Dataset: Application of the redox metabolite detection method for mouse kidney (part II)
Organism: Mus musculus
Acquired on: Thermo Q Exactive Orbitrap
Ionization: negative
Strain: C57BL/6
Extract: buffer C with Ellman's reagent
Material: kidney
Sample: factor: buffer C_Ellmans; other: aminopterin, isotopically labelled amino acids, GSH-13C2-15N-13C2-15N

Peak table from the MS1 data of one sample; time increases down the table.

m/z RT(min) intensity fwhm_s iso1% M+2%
216.048 10.25 1.3e5 17 - -
208.018 10.25 1.3e5 22 - -
242.078 10.25 1.3e5 13 - -
174.052 10.25 1.3e5 15 - -
417.053 10.25 1.2e5 13 - -
191.008 10.25 1.1e5 9 - -
158.052 10.25 1.0e5 9 - -
209.020 10.25 9.7e4 9 - -
503.162 10.27 1.5e5 24 - -
75.009 10.28 1.0e6 22 - -
76.970 10.28 4.8e5 202 - -
401.132 10.28 4.2e5 16 17 -
258.038 10.28 3.5e5 14 - -
280.104 10.28 3.4e5 15 5 -
405.029 10.28 2.7e5 17 - -
343.029 10.28 2.0e5 14 25 -
441.051 10.28 1.7e5 17 - -
424.043 10.28 1.5e5 14 - -
487.021 10.28 1.4e5 17 - -
361.039 10.28 1.2e5 16 36 -
393.037 10.28 1.1e5 24 - -
293.013 10.28 1.1e5 22 - -
230.055 10.28 1.0e5 16 - -
167.997 10.32 4.4e5 17 - -
191.029 10.32 2.8e5 15 - -
399.043 10.32 2.4e5 14 16 -
294.994 10.34 3.0e5 22 - -
259.130 10.34 1.7e5 14 - -
561.051 10.34 1.5e5 10 32 -
105.019 10.36 1.3e6 13 - -
145.014 10.36 1.1e6 11 - -
539.067 10.36 7.9e5 10 17 -
421.039 10.36 6.1e5 12 - -
557.079 10.36 3.0e5 10 15 -
439.050 10.36 2.1e5 14 - -
260.089 10.36 1.9e5 23 - -
147.036 10.36 1.8e5 11 - -
313.004 10.36 1.6e5 17 - -
177.041 10.36 1.3e5 22 - -
432.559 10.36 1.3e5 11 - -
390.982 10.36 1.3e5 14 - -
231.135 10.36 1.1e5 12 - -
283.141 10.36 9.9e4 10 - -
266.088 10.39 7.6e5 14 14 -
369.022 10.39 6.1e5 9 11 -
239.017 10.39 3.4e5 12 8 11
695.091 10.39 3.4e5 10 24 -
386.066 10.39 1.2e5 18 38 -
233.078 10.41 3.0e5 13 13 -
231.028 10.43 6.2e5 12 - -
319.115 10.43 2.9e5 12 14 -
267.073 10.43 2.4e5 13 - -
281.126 10.43 2.0e5 12 - -
382.551 10.43 1.8e5 14 - -
510.041 10.43 1.2e5 7 - -
330.131 10.43 1.0e5 13 - -
467.000 10.45 9.7e4 7 - -
103.004 10.46 1.2e6 15 - -
282.065 10.46 6.1e5 15 - -
488.059 10.46 6.0e5 8 17 -
393.049 10.46 5.4e5 9 19 -
411.060 10.46 4.3e5 7 10 -
275.125 10.46 3.6e5 11 10 -
395.028 10.46 3.6e5 7 15 -
239.034 10.46 3.2e5 13 - -
365.037 10.46 2.1e5 12 - -
287.136 10.46 2.0e5 15 - -
246.073 10.46 1.7e5 11 - -
330.953 10.46 1.6e5 5 - -
392.052 10.46 1.6e5 6 - -
622.072 10.46 1.6e5 12 32 -
347.121 10.46 1.5e5 12 - -
369.032 10.46 1.4e5 9 - -
403.074 10.46 1.3e5 10 26 -
410.063 10.46 1.2e5 5 - -
303.013 10.46 1.1e5 13 - -
366.974 10.46 1.1e5 8 - -
423.055 10.46 1.0e5 10 43 -
261.029 10.48 1.9e5 19 - -
288.997 10.50 1.3e6 12 7 -
177.004 10.50 6.7e5 17 - -
307.007 10.50 6.4e5 12 5 -
276.084 10.50 3.8e5 13 15 -
230.997 10.50 3.5e5 12 - -
283.070 10.50 2.2e5 12 - -
96.966 10.50 1.8e5 9 - -
227.033 10.50 1.6e5 10 - -
138.020 10.50 1.5e5 37 - -
400.990 10.50 1.3e5 13 - -
217.989 10.50 1.2e5 13 - -
329.005 10.50 1.1e5 7 - -
377.922 10.50 9.7e4 4 - -
401.145 10.52 1.0e5 13 - -
326.989 10.54 9.8e5 11 6 -
335.966 10.54 5.7e5 12 - -
291.012 10.54 4.4e5 15 - -
140.006 10.54 3.0e5 15 - -
152.927 10.54 2.8e5 22 - -
133.008 10.54 2.3e5 13 - -
230.015 10.54 1.5e5 15 - -
244.976 10.54 1.5e5 18 - -
297.956 10.54 1.3e5 10 - -
715.985 10.54 1.2e5 11 - -
133.087 10.54 1.2e5 30 - -
476.985 10.54 1.1e5 11 - -
245.007 10.54 1.1e5 9 - -
457.889 10.54 1.0e5 13 - -
265.148 10.54 1.0e5 18 - -
618.007 10.54 9.8e4 8 - -
124.007 10.57 1.1e6 9 - -
358.103 10.57 7.7e5 12 11 -
219.978 10.57 7.5e5 13 - -
259.971 10.57 6.8e5 13 - -
98.974 10.57 4.8e5 17 - -
492.942 10.57 4.3e5 4 - -
257.982 10.57 2.9e5 9 - -
433.943 10.57 2.8e5 13 - -
503.055 10.57 2.8e5 5 - -
318.096 10.57 2.7e5 5 - -
161.994 10.57 2.2e5 17 - -
444.033 10.57 2.1e5 9 - -
198.918 10.57 1.9e5 17 - -
331.072 10.57 1.9e5 4 - -
813.962 10.57 1.9e5 9 - -
96.977 10.57 1.8e5 9 - -
261.150 10.57 1.8e5 11 - -
354.073 10.57 1.7e5 4 - -
127.004 10.57 1.7e5 39 - -
141.009 10.57 1.6e5 15 - -
370.979 10.57 1.4e5 5 - -
244.094 10.57 1.3e5 11 - -
232.893 10.57 1.3e5 8 - -
694.924 10.57 1.2e5 16 - -
280.036 10.57 1.1e5 5 - -
439.087 10.57 1.1e5 7 - -
241.217 10.57 1.1e5 25 - -
135.945 10.57 1.0e5 24 - -
379.009 10.57 1.0e5 11 - -
275.936 10.57 9.7e4 5 - -
271.105 10.59 6.8e5 14 - -
174.947 10.61 7.4e5 37 - -
261.007 10.61 4.4e5 15 9 -
357.948 10.61 4.3e5 17 - -
420.022 10.61 4.3e5 12 - -
196.951 10.61 4.1e5 13 - -
512.823 10.61 4.1e5 11 10 -
158.926 10.61 4.1e5 13 - -
118.952 10.61 3.9e5 19 - -
390.901 10.61 3.3e5 11 - -
672.941 10.61 3.2e5 11 3 -
369.082 10.61 2.7e5 10 - -
178.940 10.61 2.5e5 13 - -
531.919 10.61 2.2e5 9 - -
319.012 10.61 2.0e5 9 - -
270.986 10.61 1.9e5 15 - -
574.963 10.61 1.7e5 11 - -
770.921 10.61 1.4e5 9 - -
180.952 10.61 1.3e5 17 - -
303.095 10.61 1.2e5 12 - -
97.974 10.61 1.1e5 11 - -
651.881 10.61 1.1e5 15 - -
358.985 10.61 1.0e5 12 - -
294.928 10.61 1.0e5 13 - -
357.000 10.63 1.2e6 12 8 -
275.022 10.63 4.7e5 9 - -
269.091 10.63 2.0e5 16 - -
238.977 10.63 1.3e5 10 - -
261.949 10.64 1.2e6 18 6 11
314.906 10.64 1.1e6 19 - -
216.928 10.64 8.0e5 28 - -
254.913 10.64 7.4e5 18 - -
135.019 10.64 5.3e5 15 - -
168.007 10.64 4.6e5 15 - -
492.942 10.64 4.4e5 8 10 -
96.973 10.64 3.5e5 13 - -
335.043 10.64 2.8e5 14 15 -
333.028 10.64 2.5e5 17 - -
182.010 10.64 2.4e5 24 - -
210.017 10.64 2.2e5 13 - -
136.962 10.64 2.0e5 17 - -
268.983 10.64 2.0e5 15 - -
140.019 10.64 1.9e5 11 - -
198.017 10.64 1.9e5 13 - -
314.993 10.64 1.5e5 11 - -
431.098 10.64 1.4e5 12 - -
199.001 10.64 1.4e5 19 - -
355.089 10.64 1.3e5 8 - -
196.895 10.64 1.2e5 19 - -
421.006 10.64 1.1e5 17 - -
157.087 10.64 1.0e5 41 - -
274.025 10.64 1.0e5 9 - -
334.880 10.66 4.5e5 15 3 -
414.847 10.66 3.2e5 12 - -
455.925 10.66 2.4e5 19 - -
333.121 10.68 6.4e5 13 15 -
336.062 10.68 5.7e5 10 9 -
168.991 10.68 4.4e5 13 - -
273.002 10.68 4.1e5 4 - -
133.009 10.68 3.0e5 15 - -
404.061 10.68 3.0e5 11 - -
